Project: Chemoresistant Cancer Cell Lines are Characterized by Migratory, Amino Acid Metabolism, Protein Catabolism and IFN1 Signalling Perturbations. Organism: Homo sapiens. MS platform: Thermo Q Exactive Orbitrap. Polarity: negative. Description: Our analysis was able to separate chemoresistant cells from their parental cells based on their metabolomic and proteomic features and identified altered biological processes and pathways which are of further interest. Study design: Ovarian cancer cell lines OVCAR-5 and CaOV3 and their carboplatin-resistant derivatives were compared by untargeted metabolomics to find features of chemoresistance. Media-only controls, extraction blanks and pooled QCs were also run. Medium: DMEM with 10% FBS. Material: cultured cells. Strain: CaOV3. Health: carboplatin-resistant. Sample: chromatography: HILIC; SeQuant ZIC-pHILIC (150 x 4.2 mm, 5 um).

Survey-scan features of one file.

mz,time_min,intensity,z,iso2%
591.4196,13.84,6.6e5,-,-
121.0404,13.84,6.5e5,-,-
220.0822,13.84,6.1e5,-,-
228.8937,13.84,6.1e5,-,-
460.4468,13.84,5.7e5,-,-
446.0416,13.85,2.1e6,-,-
657.9694,13.85,1.4e6,-,-
508.0421,13.85,1.3e6,-,-
975.8613,13.85,1.1e6,-,-
817.3963,13.85,9.9e5,-,-
573.9873,13.85,9.4e5,-,-
591.8163,13.85,9.2e5,-,-
362.0592,13.85,8.9e5,-,-
105.9356,13.87,4.0e6,-,-
424.0592,13.87,2.1e6,-,-
530.0240,13.87,2.0e6,-,-
340.0772,13.87,1.4e6,-,-
294.8685,13.87,1.1e6,-,-
763.9319,13.87,9.4e5,-,-
516.8513,13.87,9.3e5,-,-
468.0240,13.87,8.7e5,-,-
679.9490,13.87,7.1e5,-,-
436.4981,13.87,6.8e5,-,-
622.8176,13.87,6.7e5,-,-
878.2067,13.87,5.7e5,-,-
190.9546,13.88,2.2e6,-,-
552.0062,13.88,1.8e6,-,-
185.9710,13.88,1.2e6,-,-
214.9699,13.88,1.0e6,-,-
688.1358,13.88,1.0e6,-,-
463.3699,13.88,8.9e5,-,-
741.9511,13.88,7.6e5,-,-
664.8070,13.88,6.9e5,-,-
192.9879,13.90,1.6e6,-,-
276.7986,13.90,1.0e6,-,-
614.0061,13.90,8.8e5,-,-
977.7496,13.90,8.2e5,-,-
152.9956,13.90,7.2e5,-,-
303.7650,13.90,5.6e5,-,-
809.7876,13.91,1.6e6,-,-
754.4148,13.91,9.1e5,-,-
196.8664,13.93,3.0e6,-,-
146.9794,13.93,1.2e6,-,-
664.3059,13.93,9.1e5,-,-
801.2719,13.93,6.8e5,-,-
716.1319,13.93,6.3e5,-,-
706.2966,13.93,6.0e5,-,-
485.3517,13.94,1.1e6,-,-
414.9813,13.94,8.4e5,-,-
283.8012,13.94,6.3e5,-,-
203.0533,13.96,2.2e6,-,-
309.0175,13.96,1.0e6,-,-
330.9995,13.96,9.4e5,-,-
919.6972,13.96,8.3e5,-,-
717.2895,13.96,7.9e5,-,-
295.4048,13.97,3.0e6,-,-
441.8628,13.97,2.7e6,-,-
390.3780,13.97,2.0e6,-,-
379.8883,13.97,1.6e6,-,-
243.0458,13.97,1.4e6,-,-
273.9248,13.97,1.2e6,-,-
653.3154,13.97,9.5e5,-,-
1099.6560,13.97,7.6e5,-,-
439.9019,13.97,6.6e5,-,-
789.7793,13.99,1.9e6,-,-
486.8539,13.99,1.3e6,-,-
102.9896,13.99,1.0e6,-,-
711.4311,13.99,9.2e5,-,-
187.8662,14.00,3.4e6,-,-
730.7839,14.00,2.6e6,-,-
767.4133,14.00,2.3e6,-,-
535.8589,14.00,1.9e6,-,-
719.2609,14.00,1.9e6,-,-
207.9530,14.00,1.4e6,-,-
782.0736,14.00,1.0e6,-,-
600.3329,14.00,8.8e5,-,-
829.7984,14.00,8.7e5,-,-
1037.6548,14.00,7.5e5,-,-
898.7093,14.00,5.7e5,-,-
950.6880,14.02,2.8e6,-,-
560.3152,14.02,2.0e6,-,-
163.9633,14.02,1.6e6,-,-
666.7797,14.02,1.6e6,-,-
840.7873,14.02,1.5e6,-,-
661.4506,14.02,1.2e6,-,-
772.7441,14.02,1.2e6,-,-
913.7778,14.02,1.0e6,-,-
831.7692,14.02,1.0e6,-,-
655.7884,14.02,9.3e5,-,-
915.7502,14.02,9.1e5,-,-
966.0090,14.02,8.8e5,-,-
303.9083,14.03,2.8e6,-,-
727.7778,14.03,2.2e6,-,-
190.9433,14.03,2.0e6,-,-
165.0401,14.03,1.9e6,-,-
725.8050,14.03,1.6e6,-,-
750.1344,14.03,8.8e5,-,-
701.4760,14.03,8.4e5,-,-
856.2263,14.03,7.4e5,-,-
558.3423,14.03,7.4e5,-,-
547.3525,14.03,5.5e5,-,-
683.8168,14.05,3.2e6,-,-
970.6863,14.05,2.7e6,-,-
580.3152,14.05,2.1e6,-,-
508.8358,14.05,2.0e6,-,-
739.2606,14.05,1.7e6,-,-
474.3607,14.05,1.5e6,-,-
689.4494,14.05,1.3e6,-,-
940.0830,14.05,8.6e5,-,-
335.3974,14.05,7.7e5,-,-
931.1892,14.05,6.7e5,-,-
749.7597,14.07,3.6e6,-,-
716.7874,14.07,3.4e6,-,-
931.6911,14.07,2.4e6,-,-
966.7603,14.07,1.4e6,-,-
337.3962,14.07,1.3e6,-,-
972.6790,14.07,1.2e6,-,-
400.8126,14.07,1.1e6,-,-
390.8788,14.07,1.1e6,-,-
435.0608,14.07,6.9e5,-,-
380.8896,14.07,6.3e5,-,-
557.8404,14.08,4.3e6,-,-
329.0960,14.08,2.2e6,-,-
719.7624,14.08,2.0e6,-,-
588.8406,14.08,1.9e6,-,-
772.2425,14.08,1.7e6,-,-
527.3394,14.08,1.2e6,-,-
457.0422,14.08,1.2e6,-,-
917.7220,14.08,1.2e6,-,-
1142.6147,14.08,1.2e6,-,-
1160.6288,14.08,9.6e5,-,-
871.7878,14.08,8.5e5,-,-
930.5941,14.08,7.4e5,-,-
836.7502,14.08,7.4e5,-,-
897.7044,14.10,3.8e6,-,-
820.7781,14.10,1.6e6,-,-
367.1046,14.10,1.5e6,-,-
988.7448,14.10,1.5e6,-,-
909.7087,14.10,1.0e6,-,-
523.9282,14.10,9.6e5,-,-
884.7521,14.10,8.3e5,-,-
274.9258,14.10,7.2e5,-,-
92.0674,14.10,5.8e5,-,-
325.9034,14.11,3.5e6,-,-
442.8612,14.11,3.4e6,-,-
813.7325,14.11,2.2e6,-,-
1003.6674,14.11,1.8e6,-,-
716.1278,14.11,1.6e6,-,-
860.0453,14.11,1.5e6,-,-
695.4624,14.11,1.5e6,-,-
541.0243,14.11,1.2e6,-,-
441.8898,14.11,1.2e6,-,-
351.0776,14.11,1.2e6,-,-
773.4324,14.11,9.9e5,-,-
432.8698,14.11,9.2e5,-,-
761.2518,14.11,9.1e5,-,-
417.9633,14.11,8.9e5,-,-
829.4245,14.11,7.5e5,-,-
873.7680,14.11,6.3e5,-,-
780.7594,14.13,3.7e6,-,-
769.7684,14.13,2.7e6,-,-
124.0013,14.13,2.4e6,-,-
789.4021,14.13,2.1e6,-,-
895.3662,14.13,1.5e6,-,-
560.8162,14.13,1.4e6,-,-
648.1169,14.13,1.2e6,-,-
845.2270,14.13,1.2e6,2,-
686.7788,14.13,1.1e6,-,-
386.9636,14.13,1.1e6,-,-
481.9369,14.13,1.0e6,-,-
459.9550,14.13,9.9e5,-,-
428.9546,14.13,9.4e5,-,-
745.4355,14.13,9.4e5,-,-
750.2615,14.13,6.7e5,-,-
268.9092,14.13,6.4e5,-,-
812.2603,14.13,6.0e5,-,-
613.7981,14.14,4.6e6,1,-
228.9548,14.14,4.1e6,-,-
666.2794,14.14,2.5e6,-,-
296.9060,14.14,2.4e6,-,-
811.7600,14.14,2.1e6,-,-
882.7794,14.14,2.0e6,-,-
724.7724,14.14,1.4e6,-,-
633.2982,14.14,1.4e6,-,-
935.7608,14.14,1.3e6,-,-
919.6962,14.14,1.2e6,-,-
981.6948,14.14,1.1e6,-,-
124.9715,14.14,6.5e5,-,-
495.8405,14.16,4.5e6,-,-
825.7268,14.16,4.3e6,-,-
758.7775,14.16,3.0e6,-,-
451.8767,14.16,2.5e6,-,-
714.8139,14.16,2.3e6,-,-
409.8857,14.16,2.1e6,-,-
842.7598,14.16,2.0e6,-,-
906.7324,14.16,1.7e6,-,-
619.8409,14.16,1.6e6,-,-
825.2244,14.16,1.5e6,-,-
778.7873,14.16,1.4e6,-,-
787.8061,14.16,1.0e6,-,-
294.9373,14.16,9.9e5,-,-
944.0197,14.16,9.7e5,-,-
925.4245,14.16,8.6e5,-,-
577.8504,14.16,6.4e5,-,-
694.8048,14.17,4.0e6,1,-
738.1114,14.17,2.3e6,-,-
493.8682,14.17,2.2e6,-,-
873.3793,14.17,1.4e6,-,-
703.8236,14.17,1.4e6,-,-
454.3506,14.17,1.3e6,-,-
516.3513,14.17,1.2e6,-,-
704.1041,14.17,1.0e6,-,-
1056.6510,14.17,9.9e5,-,-
739.4280,14.17,9.5e5,3,-
803.2446,14.17,9.4e5,-,-
717.4437,14.17,8.0e5,-,-
737.2985,14.17,7.8e5,-,-
622.8178,14.17,7.4e5,-,-
600.3328,14.17,6.9e5,-,-
719.4283,14.17,5.5e5,-,-
1098.6519,14.19,3.8e6,-,-
736.7965,14.19,3.8e6,-,-
833.7410,14.19,2.9e6,-,-
855.7227,14.19,2.4e6,-,-
94.9804,14.19,1.9e6,-,-
710.1182,14.19,1.5e6,-,-
688.1354,14.19,1.1e6,-,-
208.9537,14.19,9.6e5,-,-
496.3422,14.19,7.4e5,-,-
512.9365,14.19,7.0e5,-,-
402.8702,14.20,3.9e6,-,-
599.8321,14.20,3.6e6,-,-
705.7958,14.20,3.3e6,-,-
983.6704,14.20,3.1e6,-,-
747.7882,14.20,3.0e6,-,-
686.2798,14.20,2.7e6,-,-
754.0808,14.20,2.5e6,-,-
798.7958,14.20,1.8e6,-,-
548.8247,14.20,1.8e6,-,-
702.7902,14.20,1.4e6,-,-
746.7539,14.20,1.4e6,-,-
723.4549,14.20,1.3e6,-,-
898.2069,14.20,1.2e6,-,-
926.7453,14.20,1.1e6,-,-
913.7827,14.20,1.1e6,-,-
150.9621,14.20,1.1e6,-,-
701.4741,14.20,1.1e6,-,-
315.4013,14.20,1.0e6,-,-
527.8395,14.20,9.9e5,-,-
961.6872,14.20,9.2e5,-,-
675.2978,14.20,9.1e5,-,-
103.4125,14.20,8.6e5,-,-
103.4094,14.20,6.6e5,-,-
100.9740,14.20,6.0e5,-,-
504.8579,14.22,3.9e6,-,-
524.8676,14.22,3.1e6,-,-
161.9758,14.22,1.9e6,-,-
792.2427,14.22,1.7e6,2,-
928.7160,14.22,1.7e6,-,-
695.3061,14.22,1.4e6,2,-
767.7983,14.22,1.3e6,-,-
751.4503,14.22,1.1e6,-,-
937.7334,14.22,1.1e6,-,-
708.8011,14.22,9.7e5,-,-
752.7678,14.22,8.6e5,-,-
538.3334,14.22,8.5e5,-,-
817.3964,14.22,8.2e5,-,-
729.4698,14.22,8.2e5,-,-
513.3283,14.22,7.0e5,-,-
269.9275,14.22,6.7e5,-,-
116.9343,14.22,6.5e5,-,-
1037.1525,14.22,6.3e5,-,-
228.9753,14.22,6.1e5,-,-
674.7953,14.23,4.7e6,-,-
707.7679,14.23,3.6e6,-,-
189.9423,14.23,3.4e6,-,-
641.8232,14.23,3.4e6,-,-
613.2966,14.23,2.2e6,-,-
655.2883,14.23,1.4e6,-,-
580.8149,14.23,1.4e6,-,-
314.9169,14.23,1.2e6,-,-
706.2980,14.23,1.1e6,-,-
602.3067,14.23,1.1e6,-,-
878.2066,14.23,8.6e5,-,-
611.3243,14.23,8.4e5,-,-
358.9083,14.23,6.0e5,-,-
683.4377,14.25,4.2e6,-,-
368.8832,14.25,3.8e6,-,-
643.7959,14.25,3.7e6,-,-
507.8343,14.25,3.3e6,-,-
165.9731,14.25,3.3e6,-,-
822.7505,14.25,2.9e6,-,-
826.7284,14.25,2.6e6,-,-
864.7302,14.25,2.5e6,-,-
732.0921,14.25,2.3e6,-,-
91.6386,14.25,2.0e6,-,-
862.7692,14.25,1.5e6,-,-
756.8045,14.25,1.5e6,-,-
904.7604,14.25,1.4e6,-,-
838.0568,14.25,1.3e6,-,-
101.9888,14.25,1.2e6,-,-
948.7225,14.25,1.2e6,-,-
642.3250,14.25,7.5e5,-,-
420.8778,14.26,4.4e6,-,-
800.7690,14.26,2.9e6,-,-
630.8318,14.26,2.8e6,-,-
866.7143,14.26,2.3e6,-,-
939.7022,14.26,1.5e6,-,-
432.3691,14.26,1.4e6,-,-
622.3150,14.26,1.3e6,-,-
569.3332,14.26,1.2e6,-,-
463.8703,14.26,1.1e6,-,-
463.3699,14.26,8.5e5,-,-
379.3866,14.26,7.9e5,-,-
134.9728,14.26,6.9e5,-,-
877.7053,14.28,3.4e6,-,-
672.8235,14.28,2.3e6,-,-
96.9880,14.28,1.9e6,-,-
851.7796,14.28,1.5e6,-,-
829.7982,14.28,1.3e6,-,-
421.3783,14.28,9.1e5,-,-
988.7472,14.28,8.1e5,-,-
608.8498,14.28,7.4e5,-,-
139.9939,14.28,6.6e5,-,-
760.7511,14.29,3.0e6,-,-
893.7690,14.29,1.5e6,-,-
362.8908,14.29,1.2e6,-,-
711.4331,14.29,1.1e6,-,-
932.6904,14.29,1.1e6,-,-
977.7541,14.29,1.1e6,-,-
959.7128,14.29,1.1e6,-,-
955.7713,14.29,7.8e5,-,-
794.0996,14.29,7.7e5,-,-
214.8323,14.31,3.1e6,-,-
417.8930,14.31,2.9e6,-,-
212.8344,14.31,2.8e6,-,-
312.7306,14.31,2.0e6,-,-
256.9262,14.31,1.9e6,-,-
853.7510,14.31,1.9e6,-,-
314.7284,14.31,1.6e6,-,-
1089.6321,14.31,1.1e6,-,-
1099.6533,14.31,9.0e5,-,-
380.8899,14.31,7.6e5,-,-
91.6355,14.31,7.3e5,-,-
303.7651,14.31,5.8e5,-,-
400.7798,14.31,5.6e5,-,-
875.7324,14.32,1.4e6,-,-
1116.6357,14.32,1.3e6,-,-
439.9018,14.32,1.3e6,-,-
294.8687,14.32,9.3e5,-,-
644.2989,14.32,9.2e5,-,-
1160.6253,14.32,9.0e5,-,-
992.6856,14.34,2.1e6,-,-
1120.6293,14.34,1.5e6,-,-
435.4014,14.34,1.3e6,-,-
795.8258,14.34,8.4e5,-,-
637.9004,14.34,6.1e5,-,-
886.7248,14.35,3.1e6,-,-
574.8815,14.35,2.4e6,-,-
282.0648,14.35,2.2e6,-,-
1182.6275,14.35,1.3e6,-,-
424.4117,14.35,9.1e5,-,-
522.3997,14.35,7.5e5,-,-
316.7264,14.35,7.4e5,-,-
539.3926,14.35,7.2e5,-,-
298.0005,14.37,3.4e6,-,-
100.0014,14.37,3.4e6,-,-
437.9170,14.37,2.4e6,-,-
469.9358,14.37,2.1e6,-,-
553.9181,14.37,2.0e6,-,-
616.8725,14.37,1.9e6,-,-
658.8631,14.37,1.9e6,-,-
647.8725,14.37,1.5e6,-,-
227.7932,14.37,1.4e6,-,-
143.9912,14.37,1.4e6,-,-
382.4191,14.37,1.2e6,-,-
753.8357,14.37,1.1e6,-,-
550.3848,14.37,8.3e5,-,-
1076.6534,14.37,8.2e5,-,-
803.7456,14.37,6.7e5,-,-
152.0438,14.38,4.0e6,-,-
192.0363,14.38,3.5e6,-,-
521.8986,14.38,3.3e6,-,-
447.9542,14.38,2.5e6,-,-
483.8650,14.38,2.2e6,-,-
195.0506,14.38,1.8e6,-,-
341.9903,14.38,1.6e6,-,-
355.9191,14.38,1.5e6,-,-
381.9828,14.38,1.5e6,-,-
216.8301,14.38,1.4e6,-,-
722.8349,14.38,1.4e6,-,-
711.8443,14.38,1.4e6,-,-
700.8545,14.38,1.3e6,-,-
449.8979,14.38,1.2e6,-,-
236.0260,14.38,1.0e6,-,-
425.9724,14.38,9.6e5,-,-
480.4077,14.38,8.0e5,-,-
594.8900,14.38,7.6e5,-,-
499.9172,14.38,7.0e5,-,-
288.9910,14.38,5.8e5,-,-
